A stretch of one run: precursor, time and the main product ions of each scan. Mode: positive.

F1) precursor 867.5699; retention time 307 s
89.0289 1
795.5448 3
796.5532 2
797.5494 1
865.5590 1
867.5692 100

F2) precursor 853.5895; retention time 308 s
851.5361 1
853.5894 100

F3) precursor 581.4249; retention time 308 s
72.9953 25
89.0283 57
99.0518 59
102.0383 25
124.0578 25
129.0742 33
133.0610 100
146.0747 25
157.0993 91
166.0672 34
177.0932 41
210.0967 27
221.1223 29
309.1059 28
548.3553 28
558.0145 57
578.3735 43

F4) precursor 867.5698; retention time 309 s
133.0623 1
707.1704 1
795.5483 5
796.5568 1
797.5505 1
863.5155 1
865.4802 1
865.5583 1
865.9816 1
867.5681 100

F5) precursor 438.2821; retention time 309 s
120.0537 1
222.9486 1
269.0282 1
320.2398 1
435.2661 2
435.7808 1
438.2821 100

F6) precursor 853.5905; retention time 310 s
851.5346 1
853.5897 100

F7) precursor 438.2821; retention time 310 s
84.0486 2
86.0651 1
110.0434 2
129.0758 2
222.9484 2
269.0225 1
325.0977 1
326.2085 1
435.2711 2
438.2811 100

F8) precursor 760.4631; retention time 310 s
87.0137 1
89.0298 6
117.0632 1
133.0610 13
144.0535 5
166.0691 10
177.0918 8
188.0845 5
210.0981 2
221.1211 4
232.1147 2
276.1420 1
287.1384 1
331.1630 1
701.4199 3
702.0931 1
702.4311 1
716.1016 6
716.4333 6
716.7664 4
730.7789 7
731.1064 5
731.4410 7
731.7799 3
732.1152 2
745.4490 3
745.7927 1
746.1171 1
756.9386 1
758.1238 2
758.4430 3
758.7943 3
760.4606 100

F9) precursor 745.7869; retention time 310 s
89.0296 7
117.0652 1
131.0455 1
133.0611 13
144.0532 5
146.0716 2
166.0682 9
177.0927 7
188.0835 7
210.0979 3
221.1211 3
232.1149 1
254.1267 2
289.1501 2
375.1927 2
686.7502 2
687.0828 2
687.4202 2
701.4200 6
701.7588 6
702.0921 4
702.4272 2
716.0969 4
716.4321 8
716.7717 6
717.1036 2
730.7704 2
731.1053 2
731.4374 1
743.4374 3
743.7801 2
744.1159 2
745.7847 100

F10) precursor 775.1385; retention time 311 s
89.0294 5
117.0646 6
124.0561 2
133.0609 20
144.0525 9
166.0710 10
177.0913 10
188.0858 3
195.0670 3
210.0977 3
221.1221 6
232.1147 2
254.1298 2
331.1683 3
463.2535 3
672.0722 2
687.0844 2
687.4139 3
701.4247 7
701.7658 5
702.4191 3
716.0993 9
716.4377 13
716.7791 3
730.7761 15
731.1160 13
731.4420 5
731.7756 4
745.4526 12
745.7850 13
746.1183 7
760.1136 2
771.4344 5
771.9488 4
773.1284 2
775.1355 100

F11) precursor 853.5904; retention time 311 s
851.5353 3
853.5900 100

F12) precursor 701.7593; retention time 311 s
89.0294 4
124.0537 1
133.0609 8
144.0527 6
166.0692 4
177.0912 6
188.0833 3
210.0990 2
221.1214 1
232.1134 1
333.1812 1
375.1872 1
419.2194 1
642.7208 2
657.3963 6
657.7301 4
658.0670 2
658.3941 1
672.0715 6
672.4067 8
672.7420 6
673.0738 2
686.7515 1
687.0799 2
687.4140 1
699.4130 2
699.7518 2
701.7586 100

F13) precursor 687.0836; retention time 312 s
89.0291 5
102.0370 1
133.0607 8
144.0534 5
166.0676 5
177.0911 6
188.0832 4
210.0995 2
221.1207 2
232.1121 1
254.1316 1
289.1505 1
331.1648 1
333.1795 1
375.1943 1
613.3446 1
628.3765 1
642.7190 3
643.0524 3
643.3889 2
657.3973 7
657.7314 6
658.0664 3
658.4068 1
672.0740 1
672.4101 2
672.7396 1
684.7364 1
685.0707 1
687.0820 100

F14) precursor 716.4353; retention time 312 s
89.0303 4
133.0615 8
144.0525 6
166.0679 6
177.0914 5
188.0840 4
195.0697 2
210.0971 3
221.1231 2
232.1098 2
375.1886 2
628.0484 2
642.7191 3
643.0555 3
643.3913 1
657.3937 3
657.7340 3
658.0653 2
672.0722 12
672.4056 8
672.7391 6
673.0728 2
686.7462 10
687.0814 13
687.4178 6
687.7539 3
701.4167 3
701.7585 1
702.0966 2
712.9051 1
714.0884 2
714.4130 2
714.7665 1
716.4336 100

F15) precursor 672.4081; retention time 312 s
89.0295 4
131.0456 1
133.0614 8
144.0532 5
166.0685 4
177.0923 6
188.0836 2
195.0667 1
210.1011 2
221.1224 2
287.1377 1
289.1470 1
333.1772 1
628.0441 5
628.3809 3
628.7146 2
629.0471 1
642.7233 5
643.0563 8
643.3934 5
643.7281 2
657.3953 2
657.7348 1
658.0634 1
669.7266 1
670.0670 3
670.3956 2
670.7339 1
672.4074 100

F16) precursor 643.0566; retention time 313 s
89.0288 7
102.0385 1
133.0611 7
144.0532 6
166.0683 4
177.0912 6
188.0824 3
221.1207 2
232.1136 1
289.1474 1
598.6918 2
599.0212 1
599.3655 1
613.3723 5
613.7038 5
614.0400 3
614.3760 1
628.3856 2
639.8835 2
640.0336 2
640.3728 1
640.7134 3
641.0504 3
641.3839 2
643.0551 100

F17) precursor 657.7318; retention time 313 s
89.0299 6
102.0383 1
133.0619 10
144.0530 4
166.0683 5
177.0915 6
188.0838 3
210.0976 2
221.1202 3
232.1116 1
289.1483 1
375.1900 1
613.3694 5
613.7032 4
614.0371 2
628.0468 7
628.3788 7
628.7127 4
629.0568 1
642.7206 1
643.0588 2
655.3774 1
655.7234 2
657.7307 100

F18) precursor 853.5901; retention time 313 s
851.5466 3
851.9996 1
853.5896 100

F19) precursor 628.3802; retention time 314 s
89.0298 4
124.0539 2
131.0464 2
133.0610 9
144.0535 5
166.0687 3
177.0914 5
188.0835 2
210.1022 1
221.1217 1
289.1475 1
333.1818 1
419.2217 1
584.0152 2
584.3562 2
592.3791 2
592.8860 1
598.6957 5
599.0292 8
599.3625 3
599.6974 1
613.3544 1
625.0358 1
625.3575 2
625.6984 2
626.0361 3
626.3733 2
628.3816 100

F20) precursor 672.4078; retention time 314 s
89.0295 6
133.0610 7
144.0536 5
166.0681 4
177.0916 6
188.0827 2
195.0687 2
221.1219 2
232.1111 2
333.1789 2
463.2461 1
598.6973 2
613.3703 2
613.7081 2
628.0511 3
628.3787 3
628.7123 3
636.3966 2
642.7216 5
643.0571 6
643.3931 6
643.7240 2
644.3923 1
657.3905 1
657.7307 3
658.0695 1
669.3845 2
669.7275 1
670.0561 2
670.3809 2
670.7373 1
672.4075 100

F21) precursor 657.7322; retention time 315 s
89.0296 4
99.0526 3
115.0500 1
117.0636 2
133.0601 11
144.0544 5
146.0683 1
157.0995 8
166.0692 3
169.1740 1
177.0917 6
188.0856 2
215.1475 2
221.1212 1
599.0223 2
613.3624 3
613.7062 3
621.4006 3
621.9046 2
628.0397 7
628.3785 7
628.7139 4
642.7187 1
643.0633 2
654.7093 2
655.0441 2
655.3778 4
655.7242 2
657.7315 100

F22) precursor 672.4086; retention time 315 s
89.0296 6
124.0547 1
133.0612 8
144.0540 5
166.0685 7
177.0919 4
188.0821 2
195.0706 4
210.1004 2
221.1198 1
232.1156 2
289.1444 1
599.3496 1
613.3754 1
613.7001 1
614.0361 1
628.0431 6
628.3789 3
628.7189 2
635.3920 2
635.8978 1
642.7197 8
643.0546 6
643.3958 3
643.7323 1
648.3753 1
648.8636 2
657.3895 2
657.7280 2
669.3833 2
669.7193 2
670.3757 1
672.4067 100

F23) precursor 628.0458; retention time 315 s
80.0222 2
89.0286 8
133.0617 14
144.0529 5
166.0696 4
177.0917 6
188.0828 2
210.0969 2
221.1218 2
333.1773 2
375.1893 3
584.0123 2
591.3720 2
592.3781 2
598.6965 6
599.0252 6
599.3689 2
613.3580 2
613.6996 1
624.0341 3
625.0342 9
626.0336 2
626.3738 3
628.0452 100

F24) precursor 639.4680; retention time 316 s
59.0155 10
89.0288 28
99.0508 35
115.0487 28
116.0505 11
117.0630 11
124.0546 13
133.0614 51
157.0991 100
158.1028 15
166.0658 17
177.0896 32
199.0759 12
289.1529 13
375.1834 12
463.2448 12
599.0292 10
606.3795 11
613.3676 52
613.7067 91
614.0347 35
614.3741 22
635.8978 59
636.4038 91
636.9009 20

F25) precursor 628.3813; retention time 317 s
89.0287 11
117.0668 2
124.0535 5
133.0595 8
144.0544 5
166.0675 5
177.0904 10
188.0823 3
195.0687 2
210.0972 4
221.1214 4
232.1160 4
265.1324 2
289.1470 3
349.1653 2
375.1887 2
463.2531 2
584.0149 3
591.3700 6
591.8713 2
592.3802 4
598.6923 4
599.0270 7
599.7027 2
600.3821 2
613.3691 3
613.6954 2
614.0446 3
625.0386 6
625.3578 5
625.6996 3
626.0414 5
626.3822 2
628.3809 100

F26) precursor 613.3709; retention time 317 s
89.0292 4
124.0526 3
131.0487 3
133.0623 12
144.0531 12
166.0676 4
177.0914 5
188.0842 2
221.1189 2
289.1501 2
405.2078 3
569.3464 4
570.0029 4
577.3771 4
577.8784 3
584.0204 5
584.3536 7
584.6954 3
601.6066 3
610.3430 4
610.6927 2
611.0162 2
611.3535 5
613.3747 100

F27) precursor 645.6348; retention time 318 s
89.0289 20
133.0607 22
144.0534 10
166.0672 12
177.0911 16
188.0824 14
210.0967 6
221.1212 7
254.1286 7
590.3447 7
601.6119 7
609.3538 8
609.8502 8
612.3659 26
612.6101 30
612.8674 19
613.1137 13
613.3723 6
613.8837 8
623.3705 22
623.6206 38
623.8707 17
634.3780 12
642.3899 38
642.7218 72
642.8918 50
643.0559 88
643.4070 92
643.7219 17
643.9150 94
644.0081 8
645.6329 100

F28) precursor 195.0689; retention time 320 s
83.0294 8
109.0122 4
110.0435 24
123.0171 16
138.0418 100
139.0444 5
195.0682 34

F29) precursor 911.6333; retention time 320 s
909.5811 1
911.6326 100

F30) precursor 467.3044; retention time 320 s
102.0384 1
117.0641 1
210.2043 1
464.2924 1
464.7924 1
467.3035 100

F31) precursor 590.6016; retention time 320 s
89.0287 12
124.0562 7
131.0444 7
133.0607 35
146.0710 7
166.0691 22
177.0910 15
188.0845 12
210.0974 8
254.1255 10
333.1771 8
375.1904 10
555.3552 11
557.3351 9
557.5849 8
568.3304 17
568.5804 29
568.8422 14
579.3366 10
587.3391 19
587.8391 15
588.0244 10
588.3448 9
588.8402 11
590.5999 100

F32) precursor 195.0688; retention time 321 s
83.0289 8
98.0310 4
109.0118 6
110.0435 25
123.0164 13
138.0418 100
139.0446 4
195.0685 25

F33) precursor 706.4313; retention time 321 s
80.0224 1
89.0284 3
124.0542 1
133.0603 6
144.0526 3
166.0681 5
177.0923 4
188.0832 2
210.0986 1
221.1220 1
232.1122 1
254.1284 1
289.1494 1
333.1772 1
662.0689 3
662.4057 2
662.7387 2
676.7447 6
677.0797 5
677.4152 3
677.7487 1
691.4180 2
691.7523 2
692.0856 1
704.0925 2
704.4312 1
704.7616 1
706.4307 100

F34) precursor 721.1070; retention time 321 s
89.0296 4
133.0612 9
144.0533 4
166.0689 5
177.0914 6
188.0852 4
210.0972 2
221.1201 3
287.1342 1
289.1505 1
333.1815 1
375.1890 1
647.7310 1
662.0679 2
662.4021 3
662.7305 2
676.7440 8
677.0789 8
677.4113 5
677.7477 2
691.4194 9
691.7550 11
692.0896 6
692.4243 3
692.7557 1
699.0808 1
701.4014 1
706.0900 2
706.4286 2
706.7651 1
717.4553 1
718.7578 2
719.0988 2
719.4248 1
719.4932 2
721.1054 100

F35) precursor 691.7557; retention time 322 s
89.0296 4
133.0609 6
144.0528 3
166.0685 4
177.0914 4
188.0828 2
210.0979 1
221.1219 2
232.1142 1
254.1271 1
289.1490 1
333.1782 1
375.1896 1
647.3929 3
647.7261 3
648.0627 1
648.3983 1
662.0691 4
662.4009 6
662.7363 3
663.0681 2
676.7474 2
677.0806 1
689.3931 2
689.7425 2
689.8936 1
690.0832 1
691.7543 100

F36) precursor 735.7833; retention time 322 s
89.0288 6
102.0388 2
131.0460 2
133.0605 11
144.0536 6
166.0690 5
177.0919 7
188.0842 4
195.0687 2
210.0993 3
221.1213 4
232.1142 2
633.0657 1
647.3930 2
647.7289 2
662.0720 5
662.4058 5
662.7390 2
676.7401 7
677.0762 8
677.4117 6
677.7465 3
691.4196 17
691.7545 22
692.0869 11
692.4231 3
692.7601 1
706.0932 13
706.4293 12
706.7645 10
707.1031 4
720.7715 6
732.4385 2
733.4148 6
733.9189 2
735.7820 100

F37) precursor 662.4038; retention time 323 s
89.0294 6
124.0535 1
133.0608 8
144.0533 4
166.0687 4
177.0911 4
188.0821 2
210.0992 2
221.1223 2
232.1139 1
289.1503 1
331.1637 1
333.1815 1
375.1908 1
618.0391 2
618.3748 2
632.7181 5
633.0514 4
633.3873 3
633.7224 1
647.3985 2
647.7260 2
657.3662 1
659.4348 6
660.0617 2
660.3969 2
660.4349 3
662.4031 100

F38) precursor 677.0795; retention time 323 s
89.0290 4
102.0384 1
133.0610 5
144.0526 4
166.0686 3
177.0910 5
188.0827 3
210.0964 2
232.1153 1
289.1486 2
331.1591 1
333.1768 1
375.1897 2
618.3729 2
632.7182 6
633.0538 6
633.3871 2
633.7147 1
647.3922 9
647.7271 8
648.0613 5
648.3952 3
654.7089 1
662.0669 3
662.4022 2
674.0557 1
674.7365 2
675.0735 2
675.3991 1
677.0789 100

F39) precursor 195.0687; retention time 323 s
83.0291 6
110.0438 21
123.0171 13
138.0418 100
139.0458 4
195.0678 24

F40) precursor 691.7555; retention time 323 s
89.0285 3
133.0615 10
144.0531 3
166.0681 5
177.0921 7
188.0821 3
210.0989 2
221.1218 2
232.1126 2
254.1272 1
375.1896 1
618.0423 4
618.3782 2
632.7211 3
633.0504 4
633.3875 3
647.3920 10
647.7265 9
648.0594 6
648.3944 2
662.0727 9
662.4035 13
662.7374 6
663.0683 3
676.7418 2
677.0771 1
677.4161 1
689.0692 2
689.3944 4
689.7411 2
689.8862 2
691.7540 100

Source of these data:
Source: Paenibacillus
MS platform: impact HD
Study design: Paenibacillus cultures were grown in nutrient broth or BHI medium supplemented with coffee extracts or other additives (S1, S2) at several doses. Cultures were sampled at 48 h and 96 h to see how additives change the metabolome.
Sample: time: 48 h; material: bacterial culture extract; medium: Nutrient Broth
Title: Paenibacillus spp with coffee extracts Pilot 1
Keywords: Paenibacillus, Coffee
Accession: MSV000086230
